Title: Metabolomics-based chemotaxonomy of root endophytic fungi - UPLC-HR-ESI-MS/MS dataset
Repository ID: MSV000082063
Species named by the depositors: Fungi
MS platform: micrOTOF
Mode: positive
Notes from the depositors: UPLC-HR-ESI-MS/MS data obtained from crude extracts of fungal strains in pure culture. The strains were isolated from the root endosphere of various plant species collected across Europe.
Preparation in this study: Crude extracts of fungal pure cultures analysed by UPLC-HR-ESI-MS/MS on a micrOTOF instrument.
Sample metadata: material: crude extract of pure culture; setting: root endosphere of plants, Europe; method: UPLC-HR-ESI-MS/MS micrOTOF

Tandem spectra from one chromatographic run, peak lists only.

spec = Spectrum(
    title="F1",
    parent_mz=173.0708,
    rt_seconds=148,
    peak_mz=[141.0783, 124.9489, 120.0079, 105.0264],
    ab=[100, 14, 22, 97]
)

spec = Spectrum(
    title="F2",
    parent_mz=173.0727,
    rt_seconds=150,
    peak_mz=[153.0920, 153.0841, 153.0763, 153.0684, 153.0605, 153.0527],
    ab=[19, 36, 75, 100, 58, 14]
)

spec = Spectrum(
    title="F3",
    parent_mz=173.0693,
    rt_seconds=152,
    peak_mz=[169.0634, 120.0427, 118.0676, 97.0604, 97.0541, 97.0479],
    ab=[100, 79, 99, 34, 49, 36]
)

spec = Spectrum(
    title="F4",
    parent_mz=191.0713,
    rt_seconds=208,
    peak_mz=[121.9709, 105.0329],
    ab=[100, 84]
)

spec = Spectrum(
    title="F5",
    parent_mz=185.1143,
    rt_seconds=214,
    peak_mz=[140.0016, 124.9986, 110.0780, 102.9797],
    ab=[7, 7, 93, 100]
)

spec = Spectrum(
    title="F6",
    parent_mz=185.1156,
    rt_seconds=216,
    peak_mz=[183.0927, 150.0270, 122.0621, 119.0358, 118.0331, 105.0655],
    ab=[32, 100, 70, 82, 82, 22]
)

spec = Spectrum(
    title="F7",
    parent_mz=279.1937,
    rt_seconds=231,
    peak_mz=[211.0719, 175.1455, 147.1085, 144.9672, 135.0710, 133.0634, 120.0775, 119.0843, 100.9339, 100.9275],
    ab=[76, 95, 73, 79, 92, 76, 79, 77, 100, 77]
)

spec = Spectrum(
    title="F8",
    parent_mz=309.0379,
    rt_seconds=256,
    peak_mz=[288.9852, 227.1070, 213.1160, 197.1814, 162.0117, 144.9136, 144.0586, 115.0575, 113.0295],
    ab=[26, 95, 85, 65, 100, 94, 85, 66, 56]
)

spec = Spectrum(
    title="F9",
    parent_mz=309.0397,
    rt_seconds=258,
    peak_mz=[289.2336, 285.9700, 211.9679, 203.0300, 172.0577, 162.1249, 121.0957, 99.0477, 99.0414, 99.0351],
    ab=[100, 48, 49, 50, 59, 47, 48, 61, 83, 53]
)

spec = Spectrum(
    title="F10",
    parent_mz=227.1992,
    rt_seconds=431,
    peak_mz=[190.0849, 160.0854, 97.9698, 97.9635, 97.9572, 97.9509, 97.9446],
    ab=[100, 66, 20, 51, 73, 52, 15]
)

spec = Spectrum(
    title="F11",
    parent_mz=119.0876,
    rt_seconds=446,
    peak_mz=[104.0847],
    ab=[100]
)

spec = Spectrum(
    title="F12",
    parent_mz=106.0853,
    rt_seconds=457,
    peak_mz=[105.2869, 105.2804, 105.2739, 105.2674, 105.2608, 105.2543],
    ab=[19, 37, 83, 100, 58, 14]
)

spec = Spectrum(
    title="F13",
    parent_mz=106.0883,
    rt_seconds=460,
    peak_mz=[105.4303],
    ab=[100]
)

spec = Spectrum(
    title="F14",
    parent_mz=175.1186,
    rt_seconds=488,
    peak_mz=[127.5680, 127.5608, 127.5536],
    ab=[83, 100, 100]
)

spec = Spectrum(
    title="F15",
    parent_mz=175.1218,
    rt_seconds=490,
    peak_mz=[131.0199],
    ab=[100]
)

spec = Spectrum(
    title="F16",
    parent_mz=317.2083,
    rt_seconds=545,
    peak_mz=[283.0668, 187.2410, 118.0193, 107.8570, 101.0424, 101.0360, 101.0297, 101.0233, 101.0169],
    ab=[51, 73, 78, 35, 16, 35, 78, 100, 57]
)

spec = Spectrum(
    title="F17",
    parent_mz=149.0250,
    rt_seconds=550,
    peak_mz=[101.2468],
    ab=[100]
)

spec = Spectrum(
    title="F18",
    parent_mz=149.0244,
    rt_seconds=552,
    peak_mz=[140.5658, 140.5583, 140.5508],
    ab=[53, 100, 73]
)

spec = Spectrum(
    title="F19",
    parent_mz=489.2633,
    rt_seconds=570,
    peak_mz=[369.2232, 369.1621, 364.1274, 351.1204, 321.2122, 207.1228, 200.1624, 148.0343, 133.0780, 102.0601],
    ab=[78, 85, 96, 84, 100, 88, 85, 85, 74, 81]
)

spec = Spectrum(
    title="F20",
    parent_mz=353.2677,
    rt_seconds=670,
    peak_mz=[309.2262, 255.0826, 222.0341, 185.1092, 161.0108, 159.9890, 159.1065, 125.9876, 119.0773, 95.0622],
    ab=[73, 99, 68, 63, 58, 100, 70, 50, 70, 42]
)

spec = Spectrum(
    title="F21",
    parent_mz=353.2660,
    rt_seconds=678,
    peak_mz=[256.0268, 226.0458, 224.0545, 222.0625, 221.9963, 186.9890, 174.9942, 171.0013, 143.1225, 121.0957],
    ab=[65, 57, 59, 68, 93, 62, 75, 100, 81, 92]
)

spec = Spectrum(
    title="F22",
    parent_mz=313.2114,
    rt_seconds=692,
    peak_mz=[309.2150, 304.7860, 223.0954, 124.9489, 119.1051, 115.8832, 115.0302, 115.0030],
    ab=[34, 52, 28, 14, 100, 43, 41, 53]
)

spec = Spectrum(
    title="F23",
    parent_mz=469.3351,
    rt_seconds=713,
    peak_mz=[425.2395, 309.2038, 281.0295, 219.1759, 201.0259, 199.1573, 198.0116, 135.1079, 108.0484, 102.1242],
    ab=[87, 79, 82, 83, 97, 69, 100, 86, 79, 85]
)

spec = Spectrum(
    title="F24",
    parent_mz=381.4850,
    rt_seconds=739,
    peak_mz=[268.3358, 220.1737, 146.1088, 119.0773],
    ab=[10, 96, 47, 100]
)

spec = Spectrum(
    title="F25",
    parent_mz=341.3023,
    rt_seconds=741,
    peak_mz=[337.2642, 239.9562, 174.9522],
    ab=[98, 36, 100]
)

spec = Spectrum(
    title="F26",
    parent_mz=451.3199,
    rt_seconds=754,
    peak_mz=[425.3049, 285.8734, 283.0561, 281.2425, 241.0298, 201.9906, 173.0421, 172.9920, 172.9669, 154.1152],
    ab=[63, 69, 67, 88, 76, 55, 81, 100, 72, 74]
)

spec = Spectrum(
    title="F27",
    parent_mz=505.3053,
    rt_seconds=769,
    peak_mz=[423.3556, 359.1994, 281.1679, 259.1255, 253.0680, 247.1320, 228.1035, 192.0074, 181.0188, 123.1451],
    ab=[70, 79, 71, 100, 72, 76, 74, 85, 78, 67]
)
